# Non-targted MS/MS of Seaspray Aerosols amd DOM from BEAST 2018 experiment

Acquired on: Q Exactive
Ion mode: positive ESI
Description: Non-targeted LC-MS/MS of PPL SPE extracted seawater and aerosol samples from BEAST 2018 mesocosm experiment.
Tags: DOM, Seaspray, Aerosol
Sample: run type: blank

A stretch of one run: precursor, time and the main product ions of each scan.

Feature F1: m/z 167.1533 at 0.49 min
- +++ (40-100%): 84.959
- ++ (10-40%): 102.970 120.980 143.996
- + (0-10%): 125.985

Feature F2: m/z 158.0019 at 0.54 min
- +++ (40-100%): 106.991 125.002
- ++ (10-40%): 97.007
- + (0-10%): 78.997 148.017

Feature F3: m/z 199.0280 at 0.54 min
- +++ (40-100%): 125.002 158.002
- ++ (10-40%): 97.007 106.991 176.012
- + (0-10%): 134.972 148.018

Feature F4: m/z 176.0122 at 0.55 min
- +++ (40-100%): 125.002
- ++ (10-40%): 97.007 106.991 158.002 176.012
- + (0-10%): 148.017

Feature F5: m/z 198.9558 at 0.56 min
- +++ (40-100%): 125.002 158.002
- ++ (10-40%): 90.976 97.007 106.991 176.012
- + (0-10%): 116.961 134.972 148.018

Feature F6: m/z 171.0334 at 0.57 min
- +++ (40-100%): 97.007 148.017
- ++ (10-40%): 100.111 120.023 130.007 130.016
- + (0-10%): 78.997 88.952

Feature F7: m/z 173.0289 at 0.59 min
- +++ (40-100%): 122.018 150.013
- ++ (10-40%): 99.003 132.003
- + (0-10%): 90.976 173.029

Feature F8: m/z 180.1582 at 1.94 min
- +++ (40-100%): 97.991 116.001
- ++ (10-40%): 134.012
- + (0-10%): 84.959 116.971 139.017 139.987 146.960

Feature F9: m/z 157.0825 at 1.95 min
- +++ (40-100%): 115.963 133.974 157.083
- ++ (10-40%): 92.947 97.991 116.001 126.955 133.949 144.965
- + (0-10%): 86.973 88.952 97.064 110.958 123.965 151.959

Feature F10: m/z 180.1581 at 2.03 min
- +++ (40-100%): 97.991 116.001
- ++ (10-40%): 134.012
- + (0-10%): 116.971 120.080 139.017

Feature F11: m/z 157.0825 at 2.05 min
- +++ (40-100%): 115.963 133.974 157.083
- ++ (10-40%): 92.947 97.991 116.001 126.955 133.949 144.965 151.959
- + (0-10%): 86.973 88.952 97.064 105.954 123.965

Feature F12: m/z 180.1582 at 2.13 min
- +++ (40-100%): 97.991 116.001
- ++ (10-40%): 134.012
- + (0-10%): 84.959 116.971 139.017 146.961 149.059

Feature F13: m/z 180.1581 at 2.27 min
- +++ (40-100%): 97.991 116.001
- ++ (10-40%): 134.012
- + (0-10%): 84.959 139.017 139.051 149.059

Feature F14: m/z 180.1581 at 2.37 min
- +++ (40-100%): 97.991 116.001
- ++ (10-40%): 134.012 139.017
- + (0-10%): 128.950

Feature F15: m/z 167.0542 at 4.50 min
- +++ (40-100%): 84.959
- ++ (10-40%): 102.970 120.980 143.996 167.054
- + (0-10%): 125.985

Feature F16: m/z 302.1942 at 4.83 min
- +++ (40-100%): 237.907
- ++ (10-40%): 255.917 260.922 302.193
- + (0-10%): 84.959 219.896 224.897

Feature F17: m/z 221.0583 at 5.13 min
- +++ (40-100%): 175.027 193.037
- ++ (10-40%): 157.016 198.042
- + (0-10%): 216.054

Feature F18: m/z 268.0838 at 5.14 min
- +++ (40-100%): 227.057 245.068 263.078
- ++ (10-40%): 268.083
- + (0-10%): 171.032 189.042 209.047 221.905

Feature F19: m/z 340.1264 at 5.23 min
- +++ (40-100%): 317.111
- ++ (10-40%): 335.121 340.126
- + (0-10%): 171.148

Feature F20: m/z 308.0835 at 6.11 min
- +++ (40-100%): 101.059 220.905
- ++ (10-40%): 202.894 219.173 238.915 243.921
- + (0-10%): 192.910 210.920

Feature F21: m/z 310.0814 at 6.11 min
- +++ (40-100%): 101.059 286.921
- ++ (10-40%): 84.918 159.064 224.143 245.018

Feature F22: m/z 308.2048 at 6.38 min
- +++ (40-100%): 220.905
- ++ (10-40%): 202.894 210.921 238.915 243.921
- + (0-10%): 192.910 225.910 263.146 266.937

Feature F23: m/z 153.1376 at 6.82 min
- +++ (40-100%): 153.138
- ++ (10-40%): 89.001
- + (0-10%): 79.996 88.004 97.009 98.007 100.014 101.011 111.968 112.017 117.959 118.967 129.978 135.969 140.975

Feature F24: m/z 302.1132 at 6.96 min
- +++ (40-100%): 237.907
- ++ (10-40%): 255.917 260.922
- + (0-10%): 84.959 181.917 219.896 224.897

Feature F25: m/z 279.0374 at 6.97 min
- +++ (40-100%): 149.022
- ++ (10-40%): 219.055 279.039
- + (0-10%): 123.079 214.921 237.907 255.877

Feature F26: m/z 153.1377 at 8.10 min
- +++ (40-100%): 153.138
- ++ (10-40%): 89.001
- + (0-10%): 79.996 88.004 98.007 100.014 101.011 111.968 112.017 117.959 118.967 135.969 140.975

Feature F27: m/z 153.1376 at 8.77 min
- +++ (40-100%): 153.138
- ++ (10-40%): 89.001
- + (0-10%): 79.996 88.004 98.007 100.014 101.011 110.016 111.968 112.017 117.959 118.967 135.969 140.974

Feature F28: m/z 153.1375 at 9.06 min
- +++ (40-100%): 153.138
- ++ (10-40%): 89.001
- + (0-10%): 79.996 88.004 98.007 100.013 101.011 111.968 112.017 117.959 118.967 135.969 140.975

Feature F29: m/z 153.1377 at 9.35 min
- +++ (40-100%): 153.138
- ++ (10-40%): 89.001
- + (0-10%): 79.996 88.004 97.009 98.007 100.014 101.011 111.968 112.017 117.959 118.967 135.969 140.975

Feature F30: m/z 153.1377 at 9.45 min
- +++ (40-100%): 153.138
- ++ (10-40%): 89.001
- + (0-10%): 79.996 88.004 98.007 100.014 101.010 110.015 112.017 117.959 118.967 135.969 140.975

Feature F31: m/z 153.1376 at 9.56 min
- +++ (40-100%): 153.138
- ++ (10-40%): 89.001
- + (0-10%): 79.996 88.004 98.007 100.014 101.011 112.017 117.959 118.967 135.969 140.974

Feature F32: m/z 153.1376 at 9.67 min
- +++ (40-100%): 153.137
- ++ (10-40%): 89.001
- + (0-10%): 79.996 88.004 98.007 100.014 101.011 110.015 112.017 117.959 118.966 135.969 140.974

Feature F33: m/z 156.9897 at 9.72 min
- +++ (40-100%): 115.963 133.974
- ++ (10-40%): 92.948 139.067 156.990

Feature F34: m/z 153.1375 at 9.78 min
- +++ (40-100%): 153.138
- ++ (10-40%): 89.001
- + (0-10%): 79.996 88.004 98.007 100.014 101.010 110.016 112.017 117.959 118.966 135.969 140.974

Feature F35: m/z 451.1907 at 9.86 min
- +++ (40-100%): 331.128 451.192
- ++ (10-40%): 83.049 117.009 165.030 175.014 307.150 377.089 379.170 395.099
- + (0-10%): 135.020 147.020 231.076 275.065 313.118 321.028 339.038 387.192

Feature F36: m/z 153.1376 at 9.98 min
- +++ (40-100%): 153.138
- ++ (10-40%): 89.001
- + (0-10%): 79.996 88.004 98.007 100.014 101.011 110.016 112.017 117.959 118.967 135.969 140.975

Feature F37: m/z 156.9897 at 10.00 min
- +++ (40-100%): 115.963 133.974
- ++ (10-40%): 92.948 139.068 156.990
- + (0-10%): 141.047

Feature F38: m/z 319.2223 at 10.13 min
- +++ (40-100%): 319.222
- + (0-10%): 85.064 90.976 95.085 166.863 195.764 199.173 277.916 304.024

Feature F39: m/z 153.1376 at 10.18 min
- +++ (40-100%): 153.138
- ++ (10-40%): 89.001
- + (0-10%): 79.996 88.004 98.007 100.014 101.010 112.017 117.959 118.967 135.969 140.975

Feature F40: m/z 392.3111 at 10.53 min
- +++ (40-100%): 392.312
- ++ (10-40%): 149.023 150.026
- + (0-10%): 135.928 167.033 221.102 294.210

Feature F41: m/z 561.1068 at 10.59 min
- +++ (40-100%): 561.108
- ++ (10-40%): 520.262
- + (0-10%): 89.059 161.871 191.097 334.860

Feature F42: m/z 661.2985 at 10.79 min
- +++ (40-100%): 661.299
- ++ (10-40%): 455.132 605.237
- + (0-10%): 163.822 252.876 317.695 369.180 409.176 561.214 633.302

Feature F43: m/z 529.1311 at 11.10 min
- +++ (40-100%): 529.131
- ++ (10-40%): 166.077 168.964 244.994 246.993
- + (0-10%): 91.054 123.041 130.173 145.931 165.053 170.961 185.147 283.130 284.266 307.153 425.273 447.093 449.093

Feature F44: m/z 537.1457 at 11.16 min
- +++ (40-100%): 91.057 225.041 245.062 282.277 285.007 299.060 327.175 355.067 417.206 447.218 477.229 507.236
- ++ (10-40%): 103.038 185.152 215.050 223.062 275.072 387.196

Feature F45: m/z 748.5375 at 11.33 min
- +++ (40-100%): 327.076 705.496
- ++ (10-40%): 85.101 453.216 579.356

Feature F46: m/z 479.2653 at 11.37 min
- +++ (40-100%): 479.269
- ++ (10-40%): 343.128 438.303
- + (0-10%): 81.070 83.085 90.991 91.865 115.017

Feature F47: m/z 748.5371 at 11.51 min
- +++ (40-100%): 327.076 579.356 705.496
- ++ (10-40%): 85.101 453.216

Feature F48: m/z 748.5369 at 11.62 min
- +++ (40-100%): 327.076 453.216 579.356 705.496
- ++ (10-40%): 85.101

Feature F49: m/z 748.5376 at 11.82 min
- +++ (40-100%): 327.076 579.356 705.497
- ++ (10-40%): 453.216
- + (0-10%): 85.101

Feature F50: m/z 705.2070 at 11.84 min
- +++ (40-100%): 91.057 327.076 453.217 579.356
- ++ (10-40%): 85.101 167.054 287.005 299.058 300.061 301.057 355.068 356.068 357.067 358.068 360.027 361.026 362.026 432.084

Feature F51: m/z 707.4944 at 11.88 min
- +++ (40-100%): 440.204 495.263 496.266 552.328 608.391 664.453
- ++ (10-40%): 327.076 383.138 384.141 439.201 551.324 607.388
- + (0-10%): 328.080 707.494

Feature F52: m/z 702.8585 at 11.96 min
- +++ (40-100%): 158.963 226.950
- ++ (10-40%): 90.976 362.924
- + (0-10%): 294.937 430.912

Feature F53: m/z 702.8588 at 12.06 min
- +++ (40-100%): 158.963 226.950
- ++ (10-40%): 90.976 362.924
- + (0-10%): 294.937 430.911

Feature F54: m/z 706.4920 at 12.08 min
- +++ (40-100%): 439.201 495.263 551.325 607.387
- ++ (10-40%): 327.076 383.139 580.358 663.450 706.499
- + (0-10%): 328.080 453.216 454.218

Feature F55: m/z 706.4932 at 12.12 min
- +++ (40-100%): 439.200 495.263 551.325 607.388
- ++ (10-40%): 327.076 328.080 383.139 454.221 580.360 663.450 706.500
- + (0-10%): 85.101 453.218 579.356

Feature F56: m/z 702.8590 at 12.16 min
- +++ (40-100%): 158.963 226.950
- ++ (10-40%): 90.976 362.924
- + (0-10%): 294.937 430.911

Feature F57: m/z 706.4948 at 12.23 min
- +++ (40-100%): 327.076 439.200 495.263 551.325 607.387 706.499
- ++ (10-40%): 328.080 383.139 453.215 454.219 580.361 663.449
- + (0-10%): 85.101 579.357

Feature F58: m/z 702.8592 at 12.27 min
- +++ (40-100%): 158.963 226.950
- ++ (10-40%): 90.976 362.924
- + (0-10%): 294.937 430.911

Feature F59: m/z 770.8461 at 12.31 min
- +++ (40-100%): 158.963 226.950
- ++ (10-40%): 90.976 362.924 430.911
- + (0-10%): 294.938 729.485

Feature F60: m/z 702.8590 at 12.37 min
- +++ (40-100%): 158.963 226.950
- ++ (10-40%): 90.976 362.924
- + (0-10%): 294.937 430.910

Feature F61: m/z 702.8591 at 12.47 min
- +++ (40-100%): 158.963 226.950
- ++ (10-40%): 90.976 362.924
- + (0-10%): 294.936 430.911

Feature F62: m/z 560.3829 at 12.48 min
- +++ (40-100%): 265.061 391.201 517.341
- ++ (10-40%): 85.101

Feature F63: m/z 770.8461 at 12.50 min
- +++ (40-100%): 158.963 226.950
- ++ (10-40%): 90.976 362.924 430.910
- + (0-10%): 294.938 729.487

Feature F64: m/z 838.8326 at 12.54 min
- +++ (40-100%): 158.963 226.950
- ++ (10-40%): 90.976 362.924 430.911
- + (0-10%): 294.937

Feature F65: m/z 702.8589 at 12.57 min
- +++ (40-100%): 158.963 226.950
- ++ (10-40%): 90.976 362.924
- + (0-10%): 294.937 430.910

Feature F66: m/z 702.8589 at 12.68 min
- +++ (40-100%): 158.963 226.950
- ++ (10-40%): 90.976 362.924
- + (0-10%): 294.937 430.911

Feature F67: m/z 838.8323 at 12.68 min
- +++ (40-100%): 158.963 226.950
- ++ (10-40%): 90.976 362.925 430.912
- + (0-10%): 294.938

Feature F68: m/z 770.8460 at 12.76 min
- +++ (40-100%): 158.963 226.950
- ++ (10-40%): 90.976 362.924 430.911
- + (0-10%): 294.937 729.479

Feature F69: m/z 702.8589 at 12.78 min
- +++ (40-100%): 158.963 226.950
- ++ (10-40%): 90.976 362.924
- + (0-10%): 294.937 430.911

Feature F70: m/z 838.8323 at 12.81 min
- +++ (40-100%): 158.963 226.950
- ++ (10-40%): 90.976 362.924 430.911
- + (0-10%): 294.938

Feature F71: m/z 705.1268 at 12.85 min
- +++ (40-100%): 327.076 453.215 579.356 705.128
- ++ (10-40%): 85.101 226.950
- + (0-10%): 90.976

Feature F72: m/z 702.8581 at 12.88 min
- +++ (40-100%): 158.963 226.950
- ++ (10-40%): 90.976 362.924
- + (0-10%): 294.937 430.909

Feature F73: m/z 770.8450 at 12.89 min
- +++ (40-100%): 158.963 226.950
- ++ (10-40%): 90.976 362.924 430.911
- + (0-10%): 294.937 729.483

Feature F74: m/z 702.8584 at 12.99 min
- +++ (40-100%): 158.963 226.950
- ++ (10-40%): 90.976 362.924
- + (0-10%): 294.937 430.911
